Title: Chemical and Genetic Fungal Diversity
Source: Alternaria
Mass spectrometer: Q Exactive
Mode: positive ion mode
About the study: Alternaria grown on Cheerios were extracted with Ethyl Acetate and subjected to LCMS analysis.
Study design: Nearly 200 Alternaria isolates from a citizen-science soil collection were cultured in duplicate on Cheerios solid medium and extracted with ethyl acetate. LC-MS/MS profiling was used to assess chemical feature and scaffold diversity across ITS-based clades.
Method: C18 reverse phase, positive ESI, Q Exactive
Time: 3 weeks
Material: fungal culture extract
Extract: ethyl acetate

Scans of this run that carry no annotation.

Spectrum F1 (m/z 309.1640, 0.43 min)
127.0724 163
136.0616 999
137.0659 22
139.0724 710
151.0723 590
171.0984 132
183.0986 168
268.1034 150
277.1378 21

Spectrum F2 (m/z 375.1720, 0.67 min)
151.0724 40
161.0543 127
193.0804 66
205.0804 999
206.0839 45
237.1067 44
249.1064 109
375.1708 82

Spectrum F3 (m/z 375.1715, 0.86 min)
153.0546 58
161.0543 193
173.0541 30
188.0701 32
193.0803 63
205.0805 999
206.0823 44
237.1068 110
249.1066 258
250.1092 29
335.1659 40
375.1692 109

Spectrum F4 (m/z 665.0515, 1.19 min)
57.0702 38
343.0216 999
344.0238 141
344.9774 46
345.0187 950
383.1397 65
384.1422 119
439.2023 129
440.2040 201
495.2656 108
496.2680 381
497.2706 64
552.3284 147
608.3962 128

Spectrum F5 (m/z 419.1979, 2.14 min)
161.0543 62
193.0807 49
205.0805 676
206.0835 25
237.1067 216
249.1066 999
250.1092 55
419.1982 206

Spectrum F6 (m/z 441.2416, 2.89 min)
139.0727 42
151.0724 271
153.0880 660
165.0880 722
177.0876 40
181.0829 118
183.0986 557
195.0986 999
196.1026 43
215.1247 56
227.1246 220
239.1246 44
345.1633 305
409.2163 57

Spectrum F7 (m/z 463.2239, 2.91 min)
205.0805 204
237.1065 128
249.1066 999
250.1093 50
309.9763 35
463.2232 268

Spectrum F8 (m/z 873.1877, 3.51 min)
273.0423 107
291.0533 487
309.0638 999
327.0742 150
335.0429 442
353.0534 349
471.1101 148
489.1210 193
507.1313 135
533.1110 260
551.1216 804
552.1247 127
595.1108 939
596.1140 153

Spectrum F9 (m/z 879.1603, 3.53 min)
217.0856 417
243.0647 375
261.0755 392
297.0229 413
323.0027 354
323.0491 917
341.0125 821
521.0698 433
531.1116 233
539.0810 659
557.0906 999
565.0592 405
583.0704 412
773.1676 382

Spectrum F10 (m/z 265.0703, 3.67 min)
147.0802 53
163.0750 104
168.0779 64
175.0750 674
191.0699 558
192.0734 55
203.0699 875
203.1063 49
204.0737 65
219.0648 999
220.0681 128
221.0808 143
247.0597 607
265.0685 655

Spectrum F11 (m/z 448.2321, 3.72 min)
83.0490 327
100.0392 331
144.0654 352
177.1269 445
188.0553 282
243.1738 421
273.0754 325
287.1642 512
329.1742 299
340.1902 253
386.1952 390
412.2107 486
430.2217 999
448.2384 530

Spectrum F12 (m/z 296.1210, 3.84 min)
193.0493 312
203.1063 595
204.1097 149
205.0856 134
213.0907 192
217.0855 357
229.0855 123
231.1014 404
241.0854 917
242.0888 256
259.0961 999
260.0997 295
277.1065 564
278.1100 184

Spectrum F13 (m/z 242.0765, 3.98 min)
84.0807 27
96.0806 228
127.0276 28
144.0544 25
153.0905 27
154.0942 33
155.0962 60
183.0907 49
195.1504 31
199.1157 236
200.1175 999
201.1202 112
215.0699 35
242.0764 330

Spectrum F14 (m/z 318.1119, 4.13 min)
161.0957 23
174.0547 20
229.0741 27
236.0576 42
254.0690 116
272.0798 999
273.0829 63
277.0862 41
278.0496 28
290.0905 290
295.0957 201
313.1063 23
318.1105 28

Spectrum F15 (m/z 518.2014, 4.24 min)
198.1121 194
217.0855 50
235.0959 34
243.0647 999
244.0680 74
261.0753 144
277.1066 24
303.0851 79

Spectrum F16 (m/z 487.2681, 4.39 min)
71.0491 525
81.0698 438
83.0854 440
95.0854 330
97.0647 378
107.0854 375
111.0802 463
123.1166 401
223.0596 338
390.0708 500
446.0324 499
446.1310 507
469.2604 572
487.2720 999

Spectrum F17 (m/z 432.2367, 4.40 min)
74.0599 384
81.0698 392
102.0548 655
120.0653 681
170.0445 417
188.0551 751
214.1070 409
227.1790 528
267.1738 407
413.2869 415
414.2285 688
415.1683 484
415.2250 396
432.2323 999

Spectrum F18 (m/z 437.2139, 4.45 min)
125.0207 150
210.0371 26
297.1479 24
317.1714 909
318.1748 105
401.1923 999
402.1957 154
418.1858 23
419.0626 29
419.2019 330
420.2048 51
437.2112 689

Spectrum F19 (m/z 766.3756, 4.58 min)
352.1508 320
353.1543 40
401.1934 41
437.2147 999
438.2176 152

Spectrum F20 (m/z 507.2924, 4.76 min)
71.0491 684
95.0854 644
107.0853 748
111.0802 637
121.1010 691
123.1167 792
133.1008 601
165.1271 603
189.0907 702
219.1007 959
247.1321 999
345.2049 870
453.2617 892
471.2709 993

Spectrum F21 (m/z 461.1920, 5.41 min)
85.0646 20
99.0802 18
192.0265 126
269.1877 28
280.2632 33
283.1688 31
299.0887 24
402.2030 46
407.2562 35
420.2137 535
421.2174 82
425.2668 46
443.2761 51
461.1925 999

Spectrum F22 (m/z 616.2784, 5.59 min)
363.1122 21
419.1747 999
420.1778 124

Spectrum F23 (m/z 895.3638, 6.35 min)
296.0646 999
297.0693 106
459.1765 370
460.1793 49

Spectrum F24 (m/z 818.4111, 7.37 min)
201.1635 25
362.1040 57
363.1115 27
419.1748 999
420.1789 122
577.2839 87
621.3093 175
622.3123 37

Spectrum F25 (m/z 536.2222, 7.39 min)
322.1075 39
323.1102 59
408.1248 202
409.1332 40
410.1404 497
411.1432 67
451.1672 74
454.1665 999
455.1696 160
472.1772 83
495.1945 345
495.2679 25
495.3134 40
496.1974 64

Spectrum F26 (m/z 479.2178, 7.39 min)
67.0544 35
69.0699 37
81.0700 36
95.0854 36
281.2663 54
394.1669 335
395.1692 38
412.1785 999
413.1816 138
430.1890 110
435.1944 498
436.1982 73
438.2205 30
456.2044 78

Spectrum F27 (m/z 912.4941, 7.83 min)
410.1403 214
412.1563 791
430.1668 295
465.1319 157
484.2134 999
485.2190 177
501.2168 392
502.2239 643
525.2404 331
697.3123 221
769.3851 176
841.4414 555
869.4720 196
912.4869 725

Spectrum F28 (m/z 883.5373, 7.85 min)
400.2050 100
402.2211 55
418.2159 109
454.2523 180
472.2629 763
473.2672 124
526.3118 65
579.2995 218
593.3165 84
739.4241 199
740.4272 70
811.4813 497
812.4857 195
883.5392 999

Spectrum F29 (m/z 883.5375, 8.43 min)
71.0841 102
99.0785 113
400.2051 152
418.2156 156
454.2523 263
472.2628 999
473.2666 177
526.3102 98
579.2994 310
593.3151 119
739.4236 265
743.3433 98
811.4811 647
812.4868 228

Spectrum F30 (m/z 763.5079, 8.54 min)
60.0809 25
81.0697 20
86.0962 108
87.0995 27
120.9659 130
124.9995 51
184.0730 999
185.0765 264
186.0773 144
195.0026 22
337.2728 50
426.2368 45
457.2314 123
458.2349 48
